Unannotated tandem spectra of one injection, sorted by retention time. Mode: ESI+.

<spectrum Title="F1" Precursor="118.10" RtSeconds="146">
<Mz>55.0553 55.9328 57.9325 58.0649 59.0719 71.9260 72.0795 72.9368 76.9338 89.9410</Mz>
<ab>4 11 3 100 31 10 5 18 4 10</ab>
</spectrum>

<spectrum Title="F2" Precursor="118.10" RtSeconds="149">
<Mz>55.0530 55.9337 57.0549 57.9331 58.0641 59.0723 71.9282 72.0804 72.9362 89.9411</Mz>
<ab>9 11 4 4 100 28 11 6 27 13</ab>
</spectrum>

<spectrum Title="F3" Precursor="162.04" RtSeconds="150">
<Mz>58.9416 60.0813 70.0646 73.0274 85.0270 98.9606 102.0909 103.0364 116.0720 134.0972</Mz>
<ab>11 13 32 100 20 16 20 18 53 11</ab>
</spectrum>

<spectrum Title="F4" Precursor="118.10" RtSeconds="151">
<Mz>55.0521 55.9356 57.9345 58.0653 59.0720 71.9279 72.0777 72.9373 76.9310 89.9372</Mz>
<ab>6 4 5 100 23 14 5 39 6 7</ab>
</spectrum>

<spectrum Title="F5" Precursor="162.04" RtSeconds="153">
<Mz>57.9319 60.0799 70.0634 70.0725 73.0291 99.9679 102.0914 103.0370 116.0698 116.0944</Mz>
<ab>6 20 13 10 100 12 14 19 32 7</ab>
</spectrum>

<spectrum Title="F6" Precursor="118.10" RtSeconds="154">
<Mz>55.9343 57.0596 58.0646 59.0721 71.9300 72.0818 72.9374 89.9412 91.0571</Mz>
<ab>14 3 100 29 17 2 37 7 3</ab>
</spectrum>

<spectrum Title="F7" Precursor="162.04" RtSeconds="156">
<Mz>57.0340 58.0652 60.0792 70.0664 72.9389 73.0275 85.0312 98.9603 116.0694 134.0570</Mz>
<ab>9 9 14 8 6 100 17 17 25 24</ab>
</spectrum>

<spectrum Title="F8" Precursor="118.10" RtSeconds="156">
<Mz>55.9348 56.0508 58.0648 59.0727 59.9322 71.9304 72.9363 76.9299 89.9370</Mz>
<ab>4 2 100 32 4 14 33 3 8</ab>
</spectrum>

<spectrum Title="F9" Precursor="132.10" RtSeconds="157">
<Mz>55.9342 68.0482 69.0706 71.9324 72.9364 86.0574 86.0959 90.0541 90.9039 132.0997</Mz>
<ab>18 16 8 7 32 17 70 8 100 12</ab>
</spectrum>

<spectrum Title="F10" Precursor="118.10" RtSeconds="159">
<Mz>55.0530 55.9329 58.0652 59.0722 71.9310 72.0803 72.9363 89.9394 91.0534 100.9441</Mz>
<ab>3 5 100 24 13 4 45 15 8 10</ab>
</spectrum>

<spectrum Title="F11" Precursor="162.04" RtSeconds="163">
<Mz>58.0618 60.0815 70.0626 73.0277 82.0144 85.0289 98.9621 102.0948 103.0375 116.0677</Mz>
<ab>8 8 13 100 5 27 8 10 8 19</ab>
</spectrum>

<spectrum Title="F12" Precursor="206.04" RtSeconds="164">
<Mz>73.0270</Mz>
<ab>100</ab>
</spectrum>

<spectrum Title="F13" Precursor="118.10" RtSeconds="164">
<Mz>55.0548 55.9341 58.0652 59.0728 71.9299 72.0796 72.9357 76.9348 89.9408 91.0516</Mz>
<ab>6 9 100 31 12 9 37 5 7 5</ab>
</spectrum>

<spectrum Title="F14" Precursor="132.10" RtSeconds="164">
<Mz>55.9343 69.0707 71.9289 72.9347 73.9366 86.0955 90.9018 90.9379 113.9548 132.1011</Mz>
<ab>9 6 8 18 8 40 100 4 4 8</ab>
</spectrum>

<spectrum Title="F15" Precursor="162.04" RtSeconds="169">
<Mz>55.9338 56.9633 57.9329 58.0664 70.0666 73.0279 85.0295 98.9608 103.0379 116.0695</Mz>
<ab>7 12 6 9 13 100 15 6 18 25</ab>
</spectrum>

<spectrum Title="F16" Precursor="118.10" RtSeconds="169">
<Mz>55.0527 55.9330 58.0642 58.9429 59.0729 59.9286 71.9288 72.0810 72.9365 89.9402</Mz>
<ab>8 11 100 5 24 6 12 15 43 11</ab>
</spectrum>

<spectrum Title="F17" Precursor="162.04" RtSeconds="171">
<Mz>53.0392 57.9331 70.0660 73.0277 98.9571 99.9693 116.0459 116.0681 134.0676 144.0470</Mz>
<ab>5 14 6 100 10 5 8 38 12 6</ab>
</spectrum>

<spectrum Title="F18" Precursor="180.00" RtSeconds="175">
<Mz>55.9353</Mz>
<ab>100</ab>
</spectrum>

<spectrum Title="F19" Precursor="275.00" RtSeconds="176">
<Mz>96.0429 143.9513 159.0277 170.0817 185.9605 215.1058 215.9795 233.9807 239.0921 253.1032</Mz>
<ab>8 9 100 7 7 8 10 9 13 17</ab>
</spectrum>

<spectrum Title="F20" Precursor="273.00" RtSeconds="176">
<Mz>159.0275 159.0502 175.0041</Mz>
<ab>100 3 2</ab>
</spectrum>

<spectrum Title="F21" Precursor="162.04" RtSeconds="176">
<Mz>57.9327 60.0837 70.0626 73.0287 82.0171 98.9643 103.0354 116.0745 144.0696</Mz>
<ab>13 2 20 100 8 8 27 26 10</ab>
</spectrum>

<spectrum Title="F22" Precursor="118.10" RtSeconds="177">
<Mz>55.0523 55.9340 58.0651 59.0733 59.9296 71.9285 72.0814 72.9383 89.9403 91.0508</Mz>
<ab>4 5 100 24 5 10 4 39 15 6</ab>
</spectrum>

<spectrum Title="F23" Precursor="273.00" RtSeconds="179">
<Mz>97.0839 127.0885 128.0874 130.0873 156.0911 158.1054 159.0308 175.0100 198.0959 256.1169</Mz>
<ab>6 13 9 9 7 5 100 8 8 6</ab>
</spectrum>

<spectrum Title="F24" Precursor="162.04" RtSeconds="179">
<Mz>57.9351 58.0669 70.0673 73.0285 85.0317 99.9728 102.0940 103.0372 103.0475 116.0694</Mz>
<ab>12 10 15 100 9 10 5 11 5 34</ab>
</spectrum>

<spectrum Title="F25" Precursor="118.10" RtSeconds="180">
<Mz>55.9324 57.9349 58.0647 59.0723 71.9297 72.0854 72.9372 76.9296 89.9412</Mz>
<ab>7 5 100 29 17 3 44 7 7</ab>
</spectrum>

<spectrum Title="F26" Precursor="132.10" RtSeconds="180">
<Mz>55.9335 71.9296 72.9308 72.9384 73.9387 86.0978 89.9386 90.9028 90.9387 104.0577</Mz>
<ab>8 9 17 22 6 19 6 100 7 7</ab>
</spectrum>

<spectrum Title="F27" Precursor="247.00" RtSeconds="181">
<Mz>86.0975 115.0499 118.0839 134.0762 160.0755 184.0230 189.1030 228.9801 229.1467 230.1007</Mz>
<ab>4 5 5 5 100 5 9 7 9 3</ab>
</spectrum>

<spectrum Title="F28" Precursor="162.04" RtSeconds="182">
<Mz>57.0339 58.0621 60.0792 70.0658 73.0278 85.0317 102.0887 105.0684 116.0685 144.0564</Mz>
<ab>11 5 6 17 100 6 18 7 17 6</ab>
</spectrum>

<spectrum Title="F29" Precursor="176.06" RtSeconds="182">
<Mz>91.0532</Mz>
<ab>100</ab>
</spectrum>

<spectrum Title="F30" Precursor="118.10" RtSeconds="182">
<Mz>55.0525 55.9349 56.9436 58.0646 59.0727 59.9290 61.9288 71.9302 72.0819 72.9365</Mz>
<ab>4 9 6 100 25 3 4 4 5 27</ab>
</spectrum>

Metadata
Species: Mus musculus
Instrument: ABI Sciex 5600 TripleTOF
Material: serum
Genotype: wild type
Treatment: none (chow diet)
This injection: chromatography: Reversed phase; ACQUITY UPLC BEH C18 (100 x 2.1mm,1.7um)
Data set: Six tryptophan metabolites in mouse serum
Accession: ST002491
